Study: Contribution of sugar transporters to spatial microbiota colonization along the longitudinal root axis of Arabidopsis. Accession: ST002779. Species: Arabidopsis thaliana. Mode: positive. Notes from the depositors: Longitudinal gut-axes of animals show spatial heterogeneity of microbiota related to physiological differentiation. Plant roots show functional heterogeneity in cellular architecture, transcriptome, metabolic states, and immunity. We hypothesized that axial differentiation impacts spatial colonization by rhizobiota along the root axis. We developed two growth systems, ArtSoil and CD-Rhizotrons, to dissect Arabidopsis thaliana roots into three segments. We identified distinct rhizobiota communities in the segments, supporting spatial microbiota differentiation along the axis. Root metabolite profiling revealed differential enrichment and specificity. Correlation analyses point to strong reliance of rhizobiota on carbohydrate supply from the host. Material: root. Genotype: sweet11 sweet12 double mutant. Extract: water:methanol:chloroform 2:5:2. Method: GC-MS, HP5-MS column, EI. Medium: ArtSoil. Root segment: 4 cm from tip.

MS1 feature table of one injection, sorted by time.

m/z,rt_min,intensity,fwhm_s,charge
189.0,7.13,6.3e3,1,-
143.0,7.13,5.8e3,4,-
151.0,7.13,5.6e3,2,-
129.0,7.13,4.8e3,2,-
128.0,7.13,2.4e3,2,-
177.0,7.14,4.3e3,2,-
338.9,7.15,1.8e3,2,1
154.0,7.15,1.7e3,2,-
248.9,7.15,1.6e3,2,-
322.9,7.15,1.3e3,1,1
81.0,7.16,6.9e3,1,-
111.0,7.16,4.9e3,1,-
250.9,7.16,1.6e3,2,-
231.0,7.16,1.5e3,1,-
216.0,7.16,1.3e3,2,-
113.0,7.17,8.2e3,2,-
84.0,7.17,3.3e3,2,-
98.1,7.17,3.0e3,2,-
112.0,7.17,2.8e3,2,-
101.0,7.21,7.8e3,2,-
129.0,7.21,5.5e3,1,-
116.0,7.21,4.4e3,2,-
173.0,7.21,4.1e3,1,1
99.0,7.21,3.5e3,2,-
160.0,7.21,2.5e3,2,-
145.0,7.21,1.6e3,2,-
111.0,7.21,3.2e3,2,-
129.0,7.27,2.4e3,2,-
146.1,7.27,6.7e3,2,-
188.1,7.27,6.3e3,1,1
170.0,7.27,3.9e3,2,-
171.0,7.27,2.4e3,2,-
165.0,7.28,2.1e3,2,-
267.0,7.28,3.8e3,2,1
355.1,7.29,4.4e3,1,-
356.0,7.29,1.9e3,1,-
152.0,7.29,3.8e3,2,1
139.9,7.29,1.3e3,2,-
167.0,7.29,1.5e3,2,-
221.0,7.29,1.2e3,2,1
146.1,7.30,2.4e3,1,-
85.1,7.32,7.8e3,2,-
99.1,7.32,2.5e3,2,-
71.1,7.32,9.2e3,2,-
191.0,7.33,2.7e3,2,-
116.0,7.35,1.3e3,2,-
201.0,7.37,2.1e3,2,-
117.0,7.39,8.6e3,2,-
129.1,7.40,2.1e3,4,-
128.1,7.41,9.0e3,1,-
266.9,7.42,2.4e3,2,-
355.0,7.42,2.3e3,2,-
159.0,7.43,2.1e3,2,-
179.0,7.44,2.7e3,3,-
188.1,7.44,7.5e3,1,1
216.1,7.44,7.0e3,2,-
114.1,7.44,3.8e3,1,-
217.0,7.44,2.1e3,2,-
231.1,7.44,1.4e3,1,-
102.0,7.45,2.2e3,2,-
116.0,7.45,2.0e3,2,-
83.0,7.45,1.6e3,2,-
104.0,7.46,2.0e3,3,-
151.0,7.46,1.4e3,2,-
106.0,7.46,8.8e3,2,-
195.1,7.46,7.4e3,1,1
178.0,7.46,4.5e3,2,-
82.6,7.46,3.8e3,1,-
150.0,7.46,2.6e3,2,-
89.0,7.51,2.7e3,2,-
129.0,7.51,1.3e3,7,-
172.0,7.51,2.4e3,2,-
189.0,7.52,2.8e3,2,-
249.0,7.52,7.5e3,2,-
146.1,7.52,7.3e3,2,-
250.9,7.52,3.7e3,2,1
250.0,7.52,2.3e3,2,-
192.9,7.52,2.2e3,2,-
205.0,7.52,1.8e3,2,-
353.0,7.52,1.4e3,2,-
188.1,7.52,4.3e3,1,-
170.1,7.52,4.0e3,2,-
267.0,7.52,4.0e3,2,1
191.0,7.52,3.8e3,2,1
142.0,7.52,1.3e3,2,-
279.0,7.52,1.2e3,1,-
187.1,7.52,4.5e3,2,-
355.0,7.54,1.6e3,1,-
95.0,7.54,1.5e3,2,-
82.0,7.55,2.4e3,2,-
97.1,7.55,4.1e3,2,-
68.0,7.55,3.1e3,2,-
109.0,7.55,2.8e3,2,-
124.0,7.55,2.0e3,2,-
137.0,7.56,1.7e3,2,-
133.0,7.56,1.1e4,2,-
195.0,7.56,5.4e3,1,1
89.0,7.56,2.7e3,2,-
180.9,7.56,1.4e3,2,-
211.0,7.56,8.4e3,1,1
256.1,7.56,7.7e3,1,1
167.0,7.56,1.3e3,1,-
166.0,7.59,1.9e3,2,-
151.0,7.60,3.1e3,2,-
187.0,7.64,2.0e3,1,-
241.0,7.64,2.5e3,2,1
103.0,7.67,1.0e4,2,-
86.0,7.67,6.1e3,2,-
104.0,7.67,4.8e3,2,-
171.0,7.67,2.3e3,2,-
189.0,7.67,1.4e3,2,-
190.1,7.67,1.4e3,2,-
218.1,7.68,6.7e3,1,1
146.1,7.68,6.1e3,2,-
191.1,7.68,4.9e3,2,1
119.0,7.68,4.8e3,2,-
100.0,7.68,4.6e3,2,-
101.0,7.68,3.3e3,2,-
116.0,7.68,3.3e3,2,-
162.0,7.68,2.0e3,1,-
204.0,7.68,1.7e3,2,-
188.0,7.68,1.3e3,2,-
80.7,7.68,3.1e3,2,-
115.0,7.68,2.4e3,3,-
236.9,7.69,2.4e3,1,1
253.0,7.69,9.6e3,1,1
225.0,7.69,3.2e3,1,1
227.0,7.69,2.3e3,1,1
268.0,7.69,1.5e3,1,1
216.0,7.72,3.7e3,2,-
188.0,7.72,3.2e3,1,-
172.0,7.72,1.7e3,2,-
231.0,7.72,1.3e3,2,-
217.0,7.72,1.3e3,2,-
128.0,7.73,3.0e3,2,-
111.1,7.73,1.8e3,2,-
126.0,7.73,1.0e4,4,-
83.1,7.73,7.0e3,2,-
141.1,7.73,6.4e3,2,1
97.1,7.73,5.2e3,2,-
140.1,7.73,3.3e3,2,-
67.0,7.73,3.0e3,3,-
82.0,7.73,2.8e3,1,-
68.1,7.73,1.8e3,2,-
139.0,7.76,3.5e3,2,-
201.0,7.79,2.7e3,2,1
143.0,7.79,3.3e3,2,-
145.0,7.79,1.5e3,2,-
112.1,7.81,9.5e3,2,-
181.0,7.81,7.2e3,2,1
82.0,7.81,2.4e3,2,-
152.0,7.81,1.3e3,2,-
169.0,7.82,2.3e3,2,-
233.0,7.84,1.4e3,1,-
216.0,7.86,1.7e3,2,-
89.0,7.87,2.3e3,2,-
145.0,7.87,1.3e3,2,-
98.1,7.89,4.3e3,2,-
112.1,7.89,3.5e3,2,-
99.1,7.89,3.5e3,2,-
113.1,7.89,3.4e3,2,-
102.0,7.90,1.7e3,2,-
86.0,7.92,3.4e3,2,-
200.0,7.92,1.9e3,2,-
118.0,7.92,8.0e3,2,-
91.0,7.92,5.6e3,2,-
108.0,7.92,4.6e3,2,-
143.0,7.92,4.5e3,2,1
116.0,7.92,4.3e3,2,-
88.0,7.92,2.9e3,2,-
198.0,7.92,2.3e3,2,-
121.0,7.92,1.9e3,1,-
120.0,7.92,1.7e3,2,-
285.1,7.93,1.1e4,1,1
60.9,7.93,2.2e3,2,-
232.0,7.93,2.1e3,2,-
195.0,7.93,1.8e3,2,1
92.0,7.93,1.3e3,2,-
173.0,7.93,1.5e3,1,-
215.1,7.93,8.5e3,1,1
132.0,7.93,6.5e3,2,-
83.1,7.93,3.6e3,2,-
95.0,7.93,2.1e3,4,-
145.0,7.93,1.8e3,2,-
248.9,7.96,1.6e3,1,1
117.0,7.96,1.0e4,2,-
369.1,7.96,7.9e3,1,1
264.9,7.96,2.1e3,1,-
157.0,7.97,1.6e3,3,-
156.0,7.98,7.3e3,2,-
85.1,7.98,9.5e3,2,-
112.0,7.98,1.9e3,2,-
70.0,7.99,6.7e3,2,-
141.1,7.99,3.8e3,2,-
99.1,7.99,3.0e3,2,-
84.1,7.99,2.4e3,2,-
140.1,7.99,2.3e3,2,-
113.1,7.99,2.2e3,2,-
128.0,7.99,3.0e3,2,-
142.1,7.99,2.1e3,2,-
